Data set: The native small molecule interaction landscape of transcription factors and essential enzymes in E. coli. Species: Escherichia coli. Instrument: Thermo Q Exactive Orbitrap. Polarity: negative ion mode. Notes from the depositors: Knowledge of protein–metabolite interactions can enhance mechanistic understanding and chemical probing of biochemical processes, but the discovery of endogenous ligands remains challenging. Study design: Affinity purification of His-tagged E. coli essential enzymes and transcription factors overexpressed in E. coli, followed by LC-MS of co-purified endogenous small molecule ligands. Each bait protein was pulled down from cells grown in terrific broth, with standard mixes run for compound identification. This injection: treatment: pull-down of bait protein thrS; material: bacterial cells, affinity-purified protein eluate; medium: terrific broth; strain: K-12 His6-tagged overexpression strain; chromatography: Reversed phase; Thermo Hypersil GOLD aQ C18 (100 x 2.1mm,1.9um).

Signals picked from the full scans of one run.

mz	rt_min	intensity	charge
401.254	8.71	1.2e5	-
355.140	8.71	1.0e5	-
138.969	8.71	9.9e4	-
535.312	8.71	9.4e4	-
715.592	8.73	1.3e5	-
122.023	8.73	1.1e5	-
415.233	8.73	1.1e5	-
641.573	8.73	1.0e5	-
420.268	8.73	8.6e4	-
648.418	8.75	1.3e5	-
295.120	8.75	1.2e5	-
341.124	8.75	1.1e5	-
301.093	8.75	1.1e5	-
174.076	8.75	9.6e4	-
325.129	8.75	9.3e4	-
327.108	8.75	8.8e4	-
173.956	8.75	8.5e4	-
525.328	8.77	1.3e5	-
355.176	8.77	1.3e5	-
540.322	8.77	1.3e5	-
477.289	8.77	1.2e5	-
216.095	8.77	1.2e5	-
244.119	8.77	1.1e5	-
339.145	8.77	1.1e5	-
369.191	8.77	1.1e5	-
373.150	8.77	8.1e4	-
141.091	8.78	9.3e4	-
339.290	8.78	8.3e4	-
201.039	8.80	9.8e4	-
216.087	8.80	8.1e4	-
243.160	8.82	7.9e4	-
203.055	8.88	1.2e5	-
402.006	8.88	8.8e4	-
152.985	8.90	1.2e5	-
265.265	8.92	1.3e5	-
165.018	8.92	1.3e5	-
333.155	8.92	1.2e5	-
189.076	8.92	1.1e5	-
355.176	8.92	1.0e5	-
226.071	8.92	9.8e4	-
